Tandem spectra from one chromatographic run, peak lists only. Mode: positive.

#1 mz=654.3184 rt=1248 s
183.122 5
261.191 6
458.014 5
535.402 5
581.243 19
582.255 14
637.307 100
637.683 7
638.304 60
639.294 13

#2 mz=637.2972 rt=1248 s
225.098 3
295.098 3
393.079 6
525.190 9
525.258 6
526.181 3
581.238 66
582.242 20
583.260 8
621.286 4
635.158 3
637.302 100

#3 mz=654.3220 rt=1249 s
151.074 4
300.102 3
480.535 3
525.167 3
581.239 19
582.238 7
637.306 100
638.310 45
639.310 7
639.443 3
640.333 3

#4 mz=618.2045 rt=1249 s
83.051 10
151.075 23
152.080 14
271.125 21
369.063 16
618.211 100

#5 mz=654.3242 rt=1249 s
151.073 3
287.269 2
581.251 24
581.471 3
582.239 7
636.214 3
637.303 100
638.308 38
638.388 14
638.496 3
639.302 8

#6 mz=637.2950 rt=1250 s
83.053 3
133.069 3
147.116 2
151.077 3
163.015 2
393.089 9
395.091 2
525.182 8
525.297 6
526.188 3
581.240 100
581.469 3
582.240 31
583.251 6
584.253 3

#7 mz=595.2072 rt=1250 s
133.059 12
151.074 100
152.074 6
173.099 7
199.081 5
207.165 5
231.143 10
241.073 5
258.142 6
303.040 5
313.289 6

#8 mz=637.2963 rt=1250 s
151.068 2
199.114 2
239.042 2
337.041 3
393.077 5
394.078 2
469.083 2
525.176 8
526.195 2
581.241 75
582.245 22
583.252 6
583.574 2
637.303 100

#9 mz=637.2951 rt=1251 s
337.073 3
393.087 6
449.124 2
469.118 2
525.180 11
525.281 2
526.182 2
581.242 88
582.241 29
582.371 4
583.248 5
637.303 100

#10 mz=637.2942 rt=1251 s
83.046 1
239.064 2
283.117 1
337.040 2
393.090 5
394.082 1
520.434 1
525.205 7
526.201 2
573.191 2
581.029 2
581.244 69
582.254 17
583.250 5
584.247 2
637.301 100

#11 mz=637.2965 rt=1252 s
147.119 4
337.016 3
393.084 7
525.177 15
581.238 88
581.444 6
582.240 35
583.241 3
583.304 3
637.305 100

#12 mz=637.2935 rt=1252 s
229.169 3
337.027 3
393.086 3
525.182 10
526.186 5
581.239 100
581.493 3
582.249 30
582.368 4
583.251 6
588.957 3

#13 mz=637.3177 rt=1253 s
149.063 6
231.074 4
255.184 6
337.041 4
393.097 8
525.186 18
581.248 100
582.239 42
583.260 5

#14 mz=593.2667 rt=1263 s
183.067 6
564.253 5
591.263 14
593.272 100

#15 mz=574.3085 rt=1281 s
95.043 6
133.073 6
151.075 100
152.084 8
213.120 8
215.141 9
217.125 6
231.135 11
249.148 12
289.150 5
297.220 7
315.198 7
383.244 5
497.281 5
497.331 5

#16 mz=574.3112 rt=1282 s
125.094 5
147.080 4
151.075 100
152.079 7
189.205 4
193.089 5
213.132 8
214.122 4
215.136 6
231.133 10
249.134 12
289.170 4
297.187 7
315.193 11
315.314 5
381.221 4

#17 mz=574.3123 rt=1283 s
100.083 5
133.062 5
147.081 7
151.075 100
152.080 8
173.094 10
175.121 6
183.074 4
187.163 7
199.109 5
213.129 9
215.158 6
217.123 5
221.138 5
249.139 19
313.267 4
315.194 13
521.438 4

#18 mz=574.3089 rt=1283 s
83.047 6
135.077 3
135.126 7
147.077 8
151.076 100
152.076 11
173.104 4
213.129 10
217.127 4
231.136 8
232.169 3
237.131 3
249.138 21
264.250 4
289.158 5
313.295 4
315.193 13
479.250 4

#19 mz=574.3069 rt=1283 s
83.049 5
94.070 5
135.074 5
151.075 100
152.080 8
159.070 5
173.089 5
175.071 4
199.112 5
213.121 5
213.155 5
215.141 6
231.132 5
249.140 16
250.122 4
315.192 13
382.217 4
461.247 4

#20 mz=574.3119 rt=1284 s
83.048 5
109.065 5
149.107 5
151.075 100
152.077 18
173.101 4
183.060 5
191.111 4
193.098 4
213.132 6
215.152 5
218.122 5
249.136 15
297.198 6
315.209 5
415.240 4
479.276 9
498.267 6

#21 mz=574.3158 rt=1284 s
83.047 13
151.076 100
152.078 14
163.118 6
167.073 7
173.098 8
193.080 11
215.142 8
217.117 6
217.148 6
231.133 9
249.145 26
250.159 15
315.202 10
325.308 6
461.222 6
479.270 9
497.264 10

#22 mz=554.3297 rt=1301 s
81.066 7
109.073 6
133.061 7
149.136 5
151.076 100
152.079 8
205.188 15
249.152 15
501.575 8

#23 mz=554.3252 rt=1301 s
95.085 5
133.077 3
135.095 3
140.104 3
149.126 4
151.074 100
152.083 6
203.216 3
205.195 21
206.214 3
231.136 3
237.166 14
249.148 11
263.102 7

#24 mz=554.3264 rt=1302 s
81.067 3
83.052 2
109.069 4
121.102 2
133.067 4
135.112 2
149.130 4
151.075 100
152.078 12
173.091 4
205.203 12
231.141 4
237.166 5
237.232 3
249.150 16
250.155 5
263.106 3
399.440 2

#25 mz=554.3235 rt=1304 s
77.039 3
83.059 4
109.063 3
133.063 2
135.123 3
149.142 3
151.075 100
152.080 5
205.196 11
231.132 7
237.165 8
238.178 3
244.083 3
249.157 11
250.156 3
419.274 3

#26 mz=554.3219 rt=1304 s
83.048 3
91.050 3
109.062 3
123.115 3
133.065 3
135.113 4
149.133 5
151.075 100
152.076 12
175.082 4
205.189 12
223.052 3
231.136 5
233.130 3
237.167 10
249.145 10

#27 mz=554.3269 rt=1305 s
83.049 3
151.075 100
152.080 10
205.195 12
231.147 6
237.170 5
249.149 19
297.081 3
311.186 5

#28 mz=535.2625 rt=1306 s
136.101 5
535.264 100

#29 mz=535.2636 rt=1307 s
191.144 5
535.265 100

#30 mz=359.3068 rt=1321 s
67.053 18
69.070 19
71.086 100
81.070 56
83.087 43
85.101 94
86.101 9
95.086 93
97.101 36
99.117 15
109.101 59
111.118 19
113.138 9
123.114 16
137.131 14
267.266 20
285.278 16
341.302 29

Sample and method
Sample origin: Eremophila pterocarpa
Instrument: micrOTOF-Q II
Phylogenetic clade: h10
Material: leaf extract
Setting: eremean
Study: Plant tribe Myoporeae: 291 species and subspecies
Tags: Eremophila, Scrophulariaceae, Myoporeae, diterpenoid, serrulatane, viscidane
